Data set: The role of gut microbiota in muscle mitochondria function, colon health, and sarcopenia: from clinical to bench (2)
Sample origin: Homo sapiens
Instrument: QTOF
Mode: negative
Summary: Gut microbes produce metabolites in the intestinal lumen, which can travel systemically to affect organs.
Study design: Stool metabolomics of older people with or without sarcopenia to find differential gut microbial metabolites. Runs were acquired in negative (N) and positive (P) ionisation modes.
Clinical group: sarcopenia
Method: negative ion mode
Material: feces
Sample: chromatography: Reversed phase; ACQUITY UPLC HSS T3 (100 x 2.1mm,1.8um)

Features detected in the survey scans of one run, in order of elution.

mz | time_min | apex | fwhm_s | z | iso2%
519.367 | 7.98 | 6.0e2 | 3 | - | -
520.263 | 7.98 | 5.7e2 | 4 | - | -
536.230 | 7.98 | 5.3e2 | 6 | - | -
899.510 | 7.99 | 4.7e2 | 3 | - | -
558.209 | 7.99 | 3.5e2 | 4 | - | -
501.257 | 7.99 | 2.8e2 | 3 | - | -
496.220 | 8.00 | 7.2e2 | 6 | - | -
495.327 | 8.00 | 6.5e2 | 6 | - | -
453.230 | 8.00 | 4.9e2 | 6 | - | -
523.362 | 8.00 | 2.7e2 | 2 | - | -
391.284 | 8.01 | 5.6e2 | 4 | - | -
420.250 | 8.03 | 3.6e2 | 2 | - | -
375.183 | 8.05 | 5.4e2 | 5 | - | -
255.196 | 8.05 | 3.8e2 | 13 | - | -
159.940 | 8.05 | 2.5e2 | 4 | - | -
481.352 | 8.07 | 4.8e2 | 3 | - | -
198.907 | 8.08 | 3.8e2 | 7 | - | -
497.293 | 8.08 | 3.8e2 | 6 | - | -
281.154 | 8.08 | 7.2e2 | 2 | - | -
537.324 | 8.09 | 9.7e2 | 7 | 1 | -
650.865 | 8.09 | 3.2e2 | 17 | - | -
495.367 | 8.10 | 9.8e2 | 3 | 1 | -
270.973 | 8.10 | 3.3e2 | 4 | - | -
427.260 | 8.11 | 7.4e2 | 3 | - | -
499.308 | 8.11 | 7.1e2 | 11 | 1 | -
471.324 | 8.11 | 6.7e2 | 2 | - | -
138.019 | 8.11 | 3.2e2 | 3 | - | -
556.346 | 8.12 | 4.5e2 | 14 | - | -
493.311 | 8.12 | 2.9e2 | 3 | - | -
201.025 | 8.13 | 6.4e2 | 44 | - | -
497.346 | 8.13 | 2.6e2 | 4 | - | -
241.181 | 8.14 | 8.4e2 | 21 | - | -
899.510 | 8.14 | 7.1e2 | 3 | - | -
496.219 | 8.14 | 6.2e2 | 5 | - | -
536.229 | 8.14 | 5.9e2 | 4 | - | -
196.038 | 8.14 | 4.0e2 | 2 | - | -
501.257 | 8.14 | 3.9e2 | 2 | - | -
520.263 | 8.15 | 5.9e2 | 4 | - | -
78.959 | 8.15 | 3.9e2 | 2 | - | -
770.861 | 8.15 | 3.1e2 | 13 | - | -
102.924 | 8.15 | 3.1e2 | 5 | - | -
578.178 | 8.16 | 3.2e2 | 2 | - | -
284.931 | 8.17 | 3.1e2 | 10 | - | -
199.170 | 8.20 | 4.1e2 | 9 | - | -
143.868 | 8.20 | 3.1e2 | 3 | - | -
279.232 | 8.21 | 9.7e2 | 6 | - | -
198.907 | 8.21 | 3.8e2 | 5 | - | -
178.834 | 8.21 | 3.7e2 | 8 | - | -
511.308 | 8.21 | 3.3e2 | 4 | - | -
201.905 | 8.21 | 3.1e2 | 3 | - | -
237.221 | 8.21 | 2.9e2 | 3 | - | -
309.206 | 8.22 | 7.7e2 | 4 | - | -
323.222 | 8.22 | 7.1e2 | 5 | - | -
176.837 | 8.22 | 3.4e2 | 7 | - | -
540.327 | 8.23 | 3.8e2 | 2 | - | -
173.012 | 8.23 | 2.9e2 | 4 | - | -
277.770 | 8.23 | 3.9e2 | 7 | - | -
285.206 | 8.24 | 4.7e2 | 2 | - | -
270.974 | 8.24 | 3.3e2 | 4 | - | -
551.302 | 8.24 | 2.9e2 | 3 | - | -
313.237 | 8.25 | 4.5e2 | 3 | - | -
473.287 | 8.26 | 7.0e2 | 5 | - | -
556.346 | 8.26 | 5.1e2 | 2 | - | -
487.272 | 8.26 | 4.0e2 | 4 | - | -
576.188 | 8.27 | 9.2e2 | 4 | - | -
101.925 | 8.27 | 3.4e2 | 15 | - | -
531.201 | 8.28 | 5.1e2 | 4 | - | -
477.320 | 8.28 | 4.6e2 | 13 | - | -
511.233 | 8.28 | 4.4e2 | 4 | - | -
884.515 | 8.28 | 4.0e2 | 3 | - | -
493.316 | 8.28 | 3.9e2 | 3 | - | -
539.355 | 8.28 | 2.9e2 | 7 | - | -
552.125 | 8.28 | 1.1e3 | 5 | 1 | 93
216.880 | 8.28 | 1.1e3 | 45 | - | -
429.149 | 8.28 | 5.6e2 | 4 | - | -
555.221 | 8.28 | 4.5e2 | 3 | - | -
515.303 | 8.28 | 4.1e2 | 8 | - | -
523.362 | 8.28 | 3.7e2 | 20 | - | -
556.119 | 8.28 | 3.7e2 | 3 | - | -
573.194 | 8.29 | 8.3e2 | 4 | - | -
170.887 | 8.29 | 7.4e2 | 10 | - | -
505.277 | 8.29 | 3.4e2 | 2 | - | -
539.244 | 8.29 | 3.0e2 | 3 | - | -
218.876 | 8.30 | 7.3e2 | 45 | - | -
516.148 | 8.30 | 6.8e2 | 4 | - | -
389.199 | 8.30 | 6.2e2 | 3 | - | -
493.293 | 8.30 | 4.7e2 | 48 | - | -
821.530 | 8.30 | 3.4e2 | 2 | - | -
60.988 | 8.31 | 3.6e2 | 37 | - | -
575.191 | 8.31 | 3.1e2 | 3 | - | -
850.608 | 8.32 | 5.3e2 | 2 | 1 | -
489.194 | 8.33 | 1.1e3 | 2 | - | -
499.916 | 8.33 | 4.2e2 | 31 | - | -
495.329 | 8.33 | 3.3e2 | 10 | - | -
597.177 | 8.34 | 4.7e2 | 4 | - | -
535.265 | 8.34 | 4.7e2 | 4 | - | -
435.330 | 8.35 | 1.1e3 | 4 | - | -
895.660 | 8.35 | 1.1e3 | 3 | 1 | 41
171.139 | 8.35 | 9.8e2 | 4 | - | -
534.266 | 8.35 | 8.2e2 | 4 | - | -
378.248 | 8.35 | 6.9e2 | 3 | - | -
494.294 | 8.35 | 6.2e2 | 6 | - | -
498.325 | 8.35 | 6.1e2 | 3 | - | -
872.670 | 8.35 | 3.2e2 | 2 | - | -
534.303 | 8.36 | 9.0e2 | 4 | 1 | -
351.229 | 8.36 | 5.4e2 | 3 | - | -
599.174 | 8.36 | 5.3e2 | 4 | - | -
518.337 | 8.36 | 4.6e2 | 3 | - | -
576.253 | 8.36 | 3.9e2 | 4 | - | -
495.302 | 8.36 | 3.8e2 | 3 | - | -
556.285 | 8.36 | 3.5e2 | 3 | - | -
496.293 | 8.36 | 3.0e2 | 3 | - | -
471.323 | 8.39 | 3.6e2 | 2 | - | -
495.367 | 8.40 | 5.5e2 | 4 | - | -
284.930 | 8.40 | 2.8e2 | 10 | - | -
650.865 | 8.41 | 3.4e2 | 21 | - | -
512.321 | 8.41 | 3.4e2 | 2 | - | -
210.949 | 8.42 | 4.1e2 | 4 | - | -
222.952 | 8.42 | 9.7e2 | 18 | - | -
192.958 | 8.42 | 5.1e2 | 17 | - | -
255.821 | 8.42 | 4.9e2 | 17 | - | -
244.199 | 8.42 | 4.8e2 | 16 | - | -
489.357 | 8.42 | 3.8e2 | 2 | - | -
309.207 | 8.42 | 3.4e2 | 7 | - | -
183.175 | 8.42 | 3.1e2 | 8 | - | -
143.868 | 8.42 | 2.7e2 | 4 | - | -
551.303 | 8.43 | 8.6e2 | 7 | 1 | -
211.946 | 8.43 | 3.8e2 | 2 | - | -
199.902 | 8.43 | 3.3e2 | 5 | - | -
243.790 | 8.44 | 4.2e2 | 16 | - | -
476.275 | 8.44 | 3.5e2 | 4 | - | -
249.185 | 8.45 | 9.8e2 | 3 | - | -
219.845 | 8.45 | 5.0e2 | 18 | - | -
383.326 | 8.45 | 4.0e2 | 4 | - | -
102.924 | 8.45 | 3.6e2 | 6 | - | -
211.000 | 8.45 | 3.6e2 | 7 | - | -
507.244 | 8.47 | 8.5e2 | 4 | - | -
845.539 | 8.47 | 5.1e2 | 2 | - | -
433.331 | 8.47 | 4.5e2 | 4 | - | -
768.860 | 8.48 | 3.8e2 | 15 | - | -
523.363 | 8.48 | 2.4e2 | 4 | - | -
513.325 | 8.49 | 5.7e2 | 11 | - | -
512.320 | 8.49 | 5.1e2 | 3 | - | -
485.301 | 8.49 | 5.1e2 | 7 | - | -
453.233 | 8.50 | 3.7e2 | 3 | - | -
415.279 | 8.51 | 3.0e2 | 2 | - | -
515.303 | 8.52 | 4.3e2 | 6 | - | -
225.926 | 8.54 | 8.8e2 | 17 | - | -
509.339 | 8.55 | 9.9e2 | 3 | - | -
211.946 | 8.55 | 5.0e2 | 8 | - | -
195.933 | 8.55 | 3.9e2 | 16 | - | -
523.307 | 8.55 | 3.7e2 | 8 | - | -
536.358 | 8.56 | 5.5e2 | 3 | - | -
197.190 | 8.56 | 3.2e2 | 14 | - | -
101.925 | 8.56 | 3.2e2 | 4 | - | -
493.293 | 8.56 | 2.9e2 | 2 | - | -
241.181 | 8.57 | 8.3e2 | 23 | - | -
552.201 | 8.57 | 5.8e2 | 3 | - | -
537.256 | 8.57 | 4.9e2 | 3 | - | -
198.907 | 8.57 | 3.6e2 | 8 | - | -
176.837 | 8.57 | 2.7e2 | 5 | - | -
218.876 | 8.57 | 5.2e2 | 39 | - | -
197.906 | 8.58 | 9.2e2 | 35 | - | -
211.000 | 8.59 | 3.4e2 | 35 | - | -
59.015 | 8.60 | 5.8e2 | 79 | - | -
170.887 | 8.60 | 5.0e2 | 35 | - | -
119.948 | 8.60 | 3.4e2 | 4 | - | -
141.016 | 8.61 | 9.1e2 | 53 | - | -
216.880 | 8.62 | 6.5e2 | 17 | - | -
257.819 | 8.62 | 4.9e2 | 16 | - | -
210.949 | 8.62 | 4.3e2 | 8 | - | -
495.366 | 8.62 | 3.1e2 | 2 | - | -
415.280 | 8.62 | 5.4e2 | 3 | - | -
172.884 | 8.62 | 3.1e2 | 6 | - | -
201.905 | 8.63 | 3.9e2 | 16 | - | -
102.924 | 8.64 | 3.1e2 | 8 | - | -
515.301 | 8.65 | 3.1e2 | 3 | - | -
201.025 | 8.66 | 5.7e2 | 49 | - | -
514.336 | 8.67 | 4.0e2 | 3 | - | -
556.347 | 8.67 | 6.0e2 | 13 | - | -
592.194 | 8.67 | 3.7e2 | 3 | - | -
927.542 | 8.68 | 6.0e2 | 3 | - | -
510.235 | 8.68 | 4.9e2 | 4 | - | -
550.245 | 8.68 | 4.0e2 | 4 | - | -
515.271 | 8.68 | 3.5e2 | 2 | - | -
534.279 | 8.69 | 4.9e2 | 5 | - | -
197.190 | 8.72 | 3.5e2 | 20 | - | -
500.912 | 8.72 | 2.7e2 | 7 | - | -
114.949 | 8.72 | 4.2e2 | 21 | - | -
255.821 | 8.72 | 3.1e2 | 9 | - | -
160.935 | 8.73 | 3.7e2 | 27 | - | -
82.954 | 8.74 | 4.6e2 | 35 | - | -
219.845 | 8.74 | 3.7e2 | 2 | - | -
523.308 | 8.74 | 3.2e2 | 5 | - | -
293.211 | 8.76 | 4.2e2 | 2 | - | -
530.300 | 8.77 | 1.1e3 | 4 | - | -
448.282 | 8.77 | 9.5e2 | 4 | 1 | -
480.308 | 8.77 | 6.4e2 | 4 | - | -
356.205 | 8.77 | 4.3e2 | 2 | - | -
323.222 | 8.77 | 1.1e3 | 4 | - | -
279.233 | 8.77 | 8.8e2 | 4 | - | -
612.259 | 8.77 | 7.6e2 | 5 | 1 | -
307.203 | 8.77 | 6.9e2 | 3 | - | -
311.222 | 8.77 | 5.0e2 | 3 | - | -
532.299 | 8.77 | 4.0e2 | 3 | - | -
481.261 | 8.77 | 3.5e2 | 3 | - | -
409.342 | 8.77 | 3.4e2 | 3 | - | -
213.186 | 8.78 | 3.7e2 | 6 | - | -
204.970 | 8.78 | 3.2e2 | 14 | - | -
212.911 | 8.78 | 2.7e2 | 9 | - | -
347.257 | 8.79 | 8.0e2 | 3 | - | -
258.215 | 8.79 | 2.4e2 | 4 | - | -
199.902 | 8.81 | 3.9e2 | 21 | - | -
192.958 | 8.82 | 3.1e2 | 15 | - | -
373.273 | 8.82 | 6.8e2 | 3 | - | -
537.323 | 8.82 | 5.6e2 | 8 | - | -
770.861 | 8.82 | 3.4e2 | 57 | - | -
210.949 | 8.83 | 4.3e2 | 11 | - | -
211.946 | 8.83 | 3.6e2 | 9 | - | -
257.818 | 8.83 | 3.0e2 | 5 | - | -
195.933 | 8.84 | 3.8e2 | 5 | - | -
331.203 | 8.89 | 4.4e2 | 2 | - | -
477.228 | 8.90 | 5.9e2 | 8 | - | -
540.223 | 8.90 | 4.8e2 | 7 | - | -
243.791 | 8.92 | 2.9e2 | 4 | - | -
355.263 | 8.93 | 3.7e2 | 4 | - | -
500.912 | 8.94 | 3.2e2 | 6 | - | -
195.932 | 8.95 | 2.7e2 | 3 | - | -
257.819 | 8.96 | 2.9e2 | 4 | - | -
578.217 | 8.97 | 6.2e2 | 3 | - | -
281.247 | 8.98 | 3.5e2 | 3 | - | -
138.019 | 8.98 | 2.8e2 | 6 | - | -
234.818 | 8.98 | 2.4e2 | 5 | - | -
160.936 | 9.01 | 3.8e2 | 17 | - | -
521.259 | 9.02 | 8.3e2 | 4 | - | -
873.570 | 9.02 | 4.9e2 | 2 | - | -
500.912 | 9.06 | 3.8e2 | 31 | - | -
566.217 | 9.06 | 3.9e2 | 4 | - | -
429.296 | 9.07 | 4.1e2 | 5 | - | -
983.989 | 9.07 | 3.1e2 | 13 | - | -
255.196 | 9.08 | 5.5e2 | 55 | - | -
479.296 | 9.08 | 4.0e2 | 4 | - | -
234.819 | 9.13 | 3.9e2 | 3 | - | -
211.170 | 9.14 | 2.5e2 | 5 | - | -
204.970 | 9.15 | 3.3e2 | 13 | - | -
218.876 | 9.15 | 3.1e2 | 5 | - | -
201.802 | 9.16 | 3.0e2 | 16 | - | -
482.250 | 9.21 | 4.9e2 | 11 | - | -
429.296 | 9.21 | 3.8e2 | 3 | - | -
379.246 | 9.24 | 3.4e2 | 2 | - | -
333.219 | 9.25 | 1.1e3 | 4 | - | -
160.936 | 9.25 | 3.1e2 | 5 | - | -
313.238 | 9.26 | 5.2e2 | 3 | - | -
382.220 | 9.26 | 4.1e2 | 2 | - | -
335.217 | 9.26 | 4.0e2 | 3 | - | -
460.266 | 9.26 | 9.3e2 | 4 | - | -
471.277 | 9.26 | 3.7e2 | 3 | - | -
435.310 | 9.27 | 6.3e2 | 4 | - | -
475.215 | 9.27 | 5.4e2 | 2 | - | -
433.248 | 9.28 | 4.7e2 | 4 | - | -
457.292 | 9.29 | 6.8e2 | 5 | - | -
204.970 | 9.29 | 3.1e2 | 6 | - | -
983.990 | 9.31 | 2.9e2 | 20 | - | -
211.000 | 9.31 | 2.7e2 | 9 | - | -
562.222 | 9.31 | 4.8e2 | 4 | - | -
226.978 | 9.31 | 3.0e2 | 6 | - | -
285.243 | 9.33 | 4.5e2 | 2 | - | -
82.954 | 9.34 | 3.9e2 | 16 | - | -
119.947 | 9.34 | 3.1e2 | 5 | - | -
568.359 | 9.36 | 8.4e2 | 5 | - | -
571.335 | 9.36 | 8.2e2 | 5 | - | -
544.316 | 9.36 | 3.7e2 | 5 | - | -
218.876 | 9.36 | 2.5e2 | 5 | - | -
626.274 | 9.36 | 5.4e2 | 4 | - | -
269.211 | 9.36 | 4.6e2 | 18 | - | -
471.346 | 9.38 | 5.7e2 | 3 | - | -
101.002 | 9.42 | 4.8e2 | 79 | - | -
373.273 | 9.43 | 3.9e2 | 4 | - | -
114.990 | 9.43 | 3.3e2 | 3 | - | -
257.211 | 9.43 | 2.9e2 | 3 | - | -
351.252 | 9.45 | 6.3e2 | 3 | - | -
204.970 | 9.46 | 3.8e2 | 7 | - | -
243.196 | 9.47 | 6.8e2 | 3 | - | -
482.251 | 9.52 | 2.7e2 | 5 | - | -
164.836 | 9.54 | 2.7e2 | 2 | - | -
280.235 | 9.55 | 3.0e2 | 3 | - | -
160.936 | 9.55 | 3.1e2 | 7 | - | -
465.302 | 9.57 | 2.7e2 | 5 | - | -
249.963 | 9.59 | 2.9e2 | 5 | - | -
197.906 | 9.60 | 3.4e2 | 4 | - | -
82.954 | 9.60 | 3.2e2 | 7 | - | -
201.024 | 9.60 | 2.6e2 | 5 | - | -
119.948 | 9.63 | 3.4e2 | 10 | - | -
557.271 | 9.64 | 3.3e2 | 5 | - | -
201.906 | 9.65 | 6.4e2 | 21 | - | -
500.912 | 9.65 | 3.4e2 | 6 | - | -
537.323 | 9.66 | 5.3e2 | 8 | - | -
227.201 | 9.67 | 5.2e2 | 6 | - | -
295.264 | 9.67 | 3.9e2 | 8 | - | -
253.794 | 9.69 | 4.4e2 | 15 | - | -
174.966 | 9.69 | 2.4e2 | 3 | - | -
199.849 | 9.70 | 2.9e2 | 5 | - | -
457.291 | 9.71 | 5.0e2 | 6 | - | -
97.932 | 9.73 | 6.4e2 | 62 | - | -
433.247 | 9.74 | 6.5e2 | 4 | - | -
560.191 | 9.74 | 5.6e2 | 3 | - | -
212.910 | 9.74 | 5.3e2 | 6 | - | -
248.902 | 9.74 | 3.2e2 | 4 | - | -
983.989 | 9.74 | 3.1e2 | 21 | - | -
773.567 | 9.75 | 1.2e3 | 3 | 1 | -
473.219 | 9.75 | 1.0e3 | 2 | - | -
403.280 | 9.75 | 5.4e2 | 3 | - | -
973.415 | 9.75 | 5.3e2 | 2 | 1 | -
463.181 | 9.75 | 4.4e2 | 2 | - | -
162.914 | 9.75 | 3.7e2 | 2 | - | -
515.205 | 9.75 | 4.3e2 | 4 | - | -
82.954 | 9.76 | 2.8e2 | 7 | - | -
387.229 | 9.80 | 6.1e2 | 2 | - | -
59.015 | 9.80 | 3.3e2 | 2 | - | -
321.242 | 9.81 | 4.6e2 | 2 | - | -
435.232 | 9.82 | 4.6e2 | 4 | - | -
381.260 | 9.83 | 9.4e2 | 5 | - | -
197.962 | 9.83 | 5.6e2 | 85 | - | -
153.868 | 9.84 | 1.0e3 | 19 | - | -
155.865 | 9.84 | 7.7e2 | 18 | - | -
480.307 | 9.84 | 4.7e2 | 4 | - | -
199.850 | 9.84 | 3.9e2 | 8 | - | -
138.890 | 9.85 | 4.7e2 | 14 | - | -
980.012 | 9.85 | 3.3e2 | 27 | - | -
621.505 | 9.85 | 9.3e2 | 3 | 1 | -
399.183 | 9.85 | 8.8e2 | 3 | - | -
357.217 | 9.85 | 8.0e2 | 6 | - | -
439.175 | 9.85 | 3.7e2 | 4 | - | -
103.977 | 9.88 | 7.6e2 | 112 | - | -
236.817 | 9.88 | 3.9e2 | 8 | - | -
249.963 | 9.88 | 3.4e2 | 8 | - | -
375.289 | 9.90 | 5.1e2 | 9 | - | -
59.015 | 9.90 | 5.0e2 | 9 | - | -
82.954 | 9.90 | 2.6e2 | 4 | - | -
409.250 | 9.94 | 4.6e2 | 3 | - | -
612.893 | 9.96 | 2.7e2 | 13 | - | -
227.201 | 10.00 | 7.8e2 | 12 | - | -
311.168 | 10.00 | 3.1e2 | 10 | - | -
141.016 | 10.02 | 4.4e2 | 19 | - | -
265.147 | 10.04 | 6.4e2 | 7 | - | -
101.925 | 10.07 | 4.4e2 | 43 | - | -
379.245 | 10.08 | 7.9e2 | 5 | - | -
382.220 | 10.10 | 9.5e2 | 4 | - | -
299.253 | 10.10 | 6.7e2 | 2 | - | -
201.906 | 10.12 | 5.4e2 | 46 | - | -
311.167 | 10.12 | 3.4e2 | 6 | - | -
612.893 | 10.13 | 3.0e2 | 4 | - | -
243.899 | 10.14 | 2.9e2 | 6 | - | -
271.227 | 10.16 | 6.9e2 | 3 | - | -
319.226 | 10.16 | 6.5e2 | 3 | - | -
101.925 | 10.16 | 3.2e2 | 9 | - | -
355.202 | 10.17 | 3.8e2 | 7 | - | -
256.845 | 10.19 | 3.4e2 | 5 | - | -
375.273 | 10.21 | 8.3e2 | 3 | - | -
351.229 | 10.21 | 7.1e2 | 3 | - | -
507.312 | 10.22 | 8.0e2 | 6 | - | -
59.015 | 10.22 | 4.5e2 | 7 | - | -
199.850 | 10.24 | 4.5e2 | 38 | - | -
983.988 | 10.24 | 3.6e2 | 23 | - | -
216.853 | 10.27 | 1.0e3 | 57 | - | -
114.989 | 10.32 | 2.8e2 | 6 | - | -
768.861 | 10.36 | 4.3e2 | 221 | - | -
333.219 | 10.38 | 4.4e2 | 2 | - | -
59.015 | 10.39 | 7.7e2 | 4 | - | -
96.960 | 10.39 | 3.0e2 | 4 | - | -
301.217 | 10.41 | 7.3e2 | 2 | - | -
174.967 | 10.44 | 3.4e2 | 4 | - | -
359.219 | 10.49 | 2.7e2 | 2 | - | -
313.193 | 10.50 | 3.4e2 | 3 | - | -
101.925 | 10.52 | 3.6e2 | 25 | - | -
138.890 | 10.53 | 4.0e2 | 12 | - | -
389.246 | 10.54 | 9.9e2 | 3 | - | -
413.290 | 10.55 | 5.3e2 | 3 | - | -
235.820 | 10.56 | 2.8e2 | 6 | - | -
156.944 | 10.59 | 3.9e2 | 24 | - | -
481.298 | 10.59 | 2.6e2 | 3 | - | -
283.263 | 10.59 | 5.8e2 | 8 | - | -
84.939 | 10.61 | 2.8e2 | 4 | - | -
253.794 | 10.63 | 9.8e2 | 6 | - | -
255.791 | 10.63 | 7.9e2 | 14 | - | -
160.938 | 10.65 | 2.7e2 | 4 | - | -
786.837 | 10.68 | 3.5e2 | 3 | - | -
599.365 | 10.75 | 7.3e2 | 16 | - | -
327.232 | 10.75 | 4.2e2 | 3 | - | -
325.183 | 10.78 | 3.9e2 | 6 | - | -
114.990 | 10.80 | 3.1e2 | 3 | - | -
249.963 | 10.81 | 3.9e2 | 54 | - | -
770.861 | 10.83 | 4.2e2 | 181 | - | -
311.168 | 10.86 | 1.0e3 | 17 | - | -
299.906 | 10.86 | 2.3e2 | 4 | - | -
365.245 | 10.87 | 2.9e2 | 2 | - | -
255.791 | 10.88 | 3.7e2 | 5 | - | -
983.989 | 10.93 | 3.6e2 | 40 | - | -
236.817 | 10.94 | 6.1e2 | 33 | - | -
481.297 | 11.00 | 6.0e2 | 13 | - | -
